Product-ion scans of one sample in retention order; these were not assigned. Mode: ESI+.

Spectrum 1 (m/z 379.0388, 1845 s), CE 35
310.9401 (I=100); 309.9603 (I=84)

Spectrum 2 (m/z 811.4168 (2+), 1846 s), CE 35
1222.4763 (I=12); 1221.5063 (I=13); 1166.2766 (I=7); 1165.4500 (I=23); 1164.4490 (I=24); 1066.4531 (I=12); 1065.3171 (I=13); 994.4590 (I=8); 793.1910 (I=10); 788.1298 (I=20); 736.9386 (I=100); 736.2278 (I=60); 723.3674 (I=8); 722.6076 (I=24); 680.4329 (I=72); 679.7397 (I=37); 666.5051 (I=22); 665.7551 (I=14)

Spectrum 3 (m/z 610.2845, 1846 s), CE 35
578.2053 (I=12); 577.2167 (I=22); 449.1375 (I=27); 448.1534 (I=99); 436.0634 (I=14); 434.2516 (I=4); 398.2032 (I=26); 397.2258 (I=100); 368.2480 (I=12); 366.2920 (I=5); 365.2280 (I=14); 236.2281 (I=9); 224.1504 (I=3); 195.1595 (I=19); 192.2156 (I=3); 174.0914 (I=4)

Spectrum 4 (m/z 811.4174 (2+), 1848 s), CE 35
1222.4734 (I=9); 1221.4221 (I=12); 1165.4169 (I=16); 1164.4038 (I=22); 1066.3599 (I=7); 1065.3458 (I=10); 793.0865 (I=7); 788.4922 (I=13); 787.7708 (I=6); 737.4040 (I=24); 736.5567 (I=100); 728.0490 (I=7); 723.3960 (I=6); 722.6013 (I=20); 680.8948 (I=15); 680.0526 (I=69); 666.9568 (I=6); 666.0811 (I=25)

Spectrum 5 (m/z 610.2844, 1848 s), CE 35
578.2251 (I=9); 577.1568 (I=23); 449.2053 (I=25); 448.1741 (I=98); 437.2013 (I=3); 436.0468 (I=12); 398.3011 (I=27); 397.2062 (I=100); 369.2560 (I=3); 368.1416 (I=10); 366.2924 (I=6); 365.2000 (I=14); 236.0971 (I=10); 195.1153 (I=17); 174.1994 (I=3)

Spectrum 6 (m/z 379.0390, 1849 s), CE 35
310.9313 (I=100); 309.9788 (I=77)

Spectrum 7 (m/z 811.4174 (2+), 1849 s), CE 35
1222.5414 (I=16); 1221.4377 (I=10); 1166.5773 (I=7); 1165.4601 (I=26); 1164.4731 (I=23); 1066.4556 (I=9); 1065.3826 (I=11); 995.4192 (I=6); 793.1534 (I=11); 788.0753 (I=18); 736.9543 (I=100); 736.2607 (I=39); 727.9247 (I=12); 722.6773 (I=25); 680.8864 (I=20); 680.0793 (I=81); 666.4405 (I=29); 665.7565 (I=10)

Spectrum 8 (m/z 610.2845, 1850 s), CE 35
578.2847 (I=10); 577.1881 (I=21); 449.2726 (I=26); 448.1696 (I=100); 436.1222 (I=14); 398.2389 (I=27); 397.2298 (I=95); 368.1092 (I=11); 366.2369 (I=4); 365.2457 (I=15); 236.1821 (I=10); 224.1955 (I=4); 195.1070 (I=20)

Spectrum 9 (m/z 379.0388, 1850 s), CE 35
311.0052 (I=100); 310.1160 (I=61)

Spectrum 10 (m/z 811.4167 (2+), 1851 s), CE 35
1222.5551 (I=11); 1221.5074 (I=16); 1165.4387 (I=22); 1164.4167 (I=31); 1066.4335 (I=9); 1065.3748 (I=14); 994.4496 (I=6); 793.9952 (I=9); 793.0788 (I=9); 788.0371 (I=21); 736.9427 (I=94); 736.2531 (I=67); 727.5684 (I=9); 723.4910 (I=7); 722.5697 (I=26); 680.9159 (I=24); 680.0380 (I=100); 666.0788 (I=32)

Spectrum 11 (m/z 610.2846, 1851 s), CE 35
578.3030 (I=10); 577.2094 (I=21); 449.2883 (I=28); 448.2021 (I=100); 437.2751 (I=3); 436.2119 (I=14); 398.1945 (I=29); 397.1818 (I=100); 368.1490 (I=14); 366.2769 (I=6); 365.1926 (I=13); 236.1232 (I=9); 224.1814 (I=4); 195.1200 (I=18); 174.2060 (I=3)

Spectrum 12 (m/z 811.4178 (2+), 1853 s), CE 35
1222.4725 (I=9); 1221.4874 (I=11); 1166.4524 (I=5); 1165.4755 (I=19); 1164.4424 (I=20); 1066.4232 (I=7); 1065.3636 (I=8); 793.5406 (I=8); 788.6059 (I=12); 787.8008 (I=8); 737.3797 (I=27); 736.5738 (I=100); 728.0610 (I=7); 722.6603 (I=18); 680.4423 (I=52); 679.7721 (I=35); 667.0078 (I=5); 666.0545 (I=22)

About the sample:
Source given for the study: Spinacia oleracea
Mass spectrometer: LTQ-FT (Thermo Fisher Scientific)
Sample: organism: Spinacia oleracea; treatment: no film; cultivar: Nihon
Repository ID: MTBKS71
